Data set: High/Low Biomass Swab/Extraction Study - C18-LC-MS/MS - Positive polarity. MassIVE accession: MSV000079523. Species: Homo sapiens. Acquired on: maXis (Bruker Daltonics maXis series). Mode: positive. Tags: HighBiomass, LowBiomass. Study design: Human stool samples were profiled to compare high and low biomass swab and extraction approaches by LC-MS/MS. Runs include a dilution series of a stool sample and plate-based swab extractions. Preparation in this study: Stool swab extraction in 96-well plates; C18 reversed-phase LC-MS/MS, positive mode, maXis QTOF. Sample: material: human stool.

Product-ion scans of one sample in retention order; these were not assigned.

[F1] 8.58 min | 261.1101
# top, over 50%
90.9783 135.1167 149.0814 186.0737 189.0881 214.1359 241.0251
# high, 20 to 50%
204.0798 234.1058
# mid, 5 to 20%
184.0965 195.9875 227.1615

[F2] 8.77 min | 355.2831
# top, over 50%
355.2813
# high, 20 to 50%
353.3583
# mid, 5 to 20%
89.0600 95.0839 139.1540 147.0446 170.0692 193.8254 209.2303 209.9671 217.1199 224.0798 243.0235 243.0854 249.0955 273.2513 290.1849 311.1421

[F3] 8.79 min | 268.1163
# top, over 50%
101.0623 172.0980 186.1108 268.1166
# high, 20 to 50%
96.9210 97.1148 151.1107 155.0365 186.0198 187.1149 200.1289 240.1528
# mid, 5 to 20%
87.0415 185.1044 226.1382 227.1020 249.1145 249.1514

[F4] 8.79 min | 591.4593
# top, over 50%
591.4590
# high, 20 to 50%
589.4333
# mid, 5 to 20%
83.0048 195.1012 207.1378 225.1646 235.1326 252.1329 258.1413 261.2395 305.1430 309.1710 316.2128 335.2208 336.2218 411.3640 588.4107 589.5135

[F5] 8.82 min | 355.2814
# top, over 50%
355.2812
# mid, 5 to 20%
97.1011 124.0897 125.0728 126.0988 172.1002 175.1338 183.0865 209.1211 243.1258 282.0934 309.2862 313.3378 331.2974 338.3514 353.1865 353.2463 353.3431

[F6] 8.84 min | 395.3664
# top, over 50%
177.1652 395.3651
# high, 20 to 50%
83.0916 99.0442 121.1000 133.0935 133.1013 136.1214 145.1003 148.1142 173.1264 175.1466 210.2290 235.2355 255.2069 261.2612 377.3242 393.2037

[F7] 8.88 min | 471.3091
# top, over 50%
471.3112
# high, 20 to 50%
136.0869 164.8159 469.3708
# mid, 5 to 20%
95.0839 124.1207 138.1356 196.0907 210.1401 275.2762 278.2962 311.1105 332.2027 409.2655 415.2642 429.3620 430.3777 455.3847

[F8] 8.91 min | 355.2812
# top, over 50%
355.2817
# mid, 5 to 20%
153.1631 190.1039 195.2063 203.1325 230.1560 244.2430 247.0756 254.1033 282.2436 312.1844 313.3342 314.1300 320.0815 327.1918 336.2261 340.1529 353.3540

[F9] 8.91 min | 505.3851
# top, over 50%
505.3880
# mid, 5 to 20%
99.0443 121.1046 125.1305 153.0538 186.1173 221.0869 221.1134 261.1104 265.1905 268.1157 328.2860 369.1606 385.3477 461.3380 469.3546 486.3553 503.3403

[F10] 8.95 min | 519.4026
# top, over 50%
233.1149 517.3867 519.4016
# high, 20 to 50%
235.1294
# mid, 5 to 20%
85.1010 161.0928 166.1331 189.0939 193.0872 204.0603 233.1555 234.0363 234.1185 261.1484 288.1363 351.2762 502.2283 506.5282

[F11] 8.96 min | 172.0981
# top, over 50%
172.0990
# high, 20 to 50%
87.0419 113.0938 141.1051 150.0104 155.1146
# mid, 5 to 20%
88.0497

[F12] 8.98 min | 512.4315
# top, over 50%
193.1220 211.1330
# high, 20 to 50%
129.0551 195.1389
# mid, 5 to 20%
93.0841 99.0440 113.0576 133.1023 165.1249 167.0723 175.1117 183.1619 194.1236 211.1790 212.1389 267.1564 279.2270 510.4224

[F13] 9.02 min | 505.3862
# top, over 50%
505.3859
# mid, 5 to 20%
76.0750 136.0800 151.1155 170.1107 195.1008 221.1254 233.0760 261.1037 282.1602 361.3222 365.1455 483.7719 489.4515 490.3800 503.2724 503.3130 503.8244

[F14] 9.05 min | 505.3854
# top, over 50%
505.3864
# mid, 5 to 20%
101.0728 109.1016 180.0723 186.1335 193.0841 224.1242 233.1273 261.1104 267.1592 307.2995 365.1387 397.3628 459.2944 467.3398 471.3456 485.4476 502.3804

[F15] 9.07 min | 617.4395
# top, over 50%
617.4382
# mid, 5 to 20%
101.0768 109.0871 182.0976 289.2032 331.1540 333.1636 334.1681 337.1086 411.3635 600.4644 601.4328 614.9143 615.3689 615.4218 615.4675 615.4999 615.9128

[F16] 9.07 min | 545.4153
# top, over 50%
261.1458 545.4160
# mid, 5 to 20%
108.0864 117.0909 124.0866 167.0823 175.1441 215.1496 227.0656 228.8185 262.1488 263.1512 337.1063 370.7281 410.2871 460.3431 543.3903 543.4027

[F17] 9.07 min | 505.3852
# top, over 50%
505.3828
# mid, 5 to 20%
98.9829 107.0883 113.1359 149.0231 186.1117 191.1001 193.1034 261.1086 265.1838 268.1156 331.1847 337.0940 463.3682 469.3275 470.3575 503.3427 503.3752

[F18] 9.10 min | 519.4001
# top, over 50%
235.1298 519.4002
# high, 20 to 50%
517.3864
# mid, 5 to 20%
101.0689 139.0765 169.1241 224.0767 236.1362 242.2398 277.0768 304.2195 327.1559 350.2206 363.1649 365.1301 423.2879 459.4268 515.3675

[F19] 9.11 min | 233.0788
# top, over 50%
233.0806
# high, 20 to 50%
172.0962
# mid, 5 to 20%
88.0497 122.0957 131.0869 172.1316 190.9026 191.0922 208.1935 217.0995
# low, up to 5%
107.0864 161.0676 185.8788 216.0725

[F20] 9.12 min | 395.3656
# top, over 50%
93.0688 105.0663 133.1055 135.1169 145.0983 146.1008 157.1105 213.1715 233.2219 239.0510 241.1922 242.1968 243.2406 305.2402 377.3257 378.3704 380.4035 393.2040

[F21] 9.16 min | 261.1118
# top, over 50%
261.1143
# mid, 5 to 20%
85.8712 87.0451 139.0743 184.1020 186.1136 227.1648 243.0638 245.1419
# low, up to 5%
152.1192 165.0100 187.1087 199.0446 215.0974 219.8913 232.1209 259.1676 259.2444

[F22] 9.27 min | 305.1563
# top, over 50%
305.1554
# mid, 5 to 20%
121.0652 165.1121 199.1736 232.0693 238.0713 238.1449 239.1308 247.1413 249.1331 250.0943 257.0816 271.0734 274.8838 279.1890 286.2156 287.8628 291.3273

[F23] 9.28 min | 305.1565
# top, over 50%
305.1599
# high, 20 to 50%
303.1388
# mid, 5 to 20%
97.0619 109.8903 141.9945 145.0863 175.0865 183.1054 185.0882 230.7961 233.1793 253.1314 260.1447 264.1331 285.0632 289.1462 289.2713
# low, up to 5%
292.3260

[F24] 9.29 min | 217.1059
# top, over 50%
217.1062
# high, 20 to 50%
159.0553 176.0929
# mid, 5 to 20%
90.9784 101.0750 105.0653 113.8393 134.0651 136.0708 145.0791 158.0804 159.0854 167.0698 176.1246 188.1900 188.2091 198.0753 198.8623

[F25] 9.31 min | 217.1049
# top, over 50%
217.1046
# mid, 5 to 20%
90.9823 124.0898 125.0729 153.1264 158.0814 162.0886 173.1112 174.0883 175.0813 175.9980 177.1128 178.0348 200.1006

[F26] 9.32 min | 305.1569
# top, over 50%
305.1555
# mid, 5 to 20%
78.0384 153.1238 166.0997 167.0594 187.1141 201.1087 213.0146 225.1107 245.1138 247.1288 269.1161 283.9128 287.2121 303.1421
# low, up to 5%
249.0045 262.1269

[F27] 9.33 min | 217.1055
# top, over 50%
217.1050
# high, 20 to 50%
80.9473 90.9774
# mid, 5 to 20%
87.0414 144.0989 148.9384 156.1002 158.0813 172.0974 176.0796 177.1312 178.1116

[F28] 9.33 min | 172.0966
# top, over 50%
130.1053 159.9994 170.0951 172.0947
# high, 20 to 50%
87.0395 111.0919 114.0939 130.0803

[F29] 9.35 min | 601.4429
# top, over 50%
317.1729 601.4426
# high, 20 to 50%
318.1762
# mid, 5 to 20%
133.0814 167.1080 255.2209 315.1549 317.2141 411.3633 411.4317 412.3677 598.4578 599.4811
# low, up to 5%
107.0883 266.1754 365.1404 412.4184 599.4428

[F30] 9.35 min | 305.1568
# top, over 50%
305.1582
# mid, 5 to 20%
80.9454 89.0599 172.0895 203.1181 217.1167 238.0710 249.1485 249.1695 260.1219 262.8353 289.2809 303.1477 303.2110
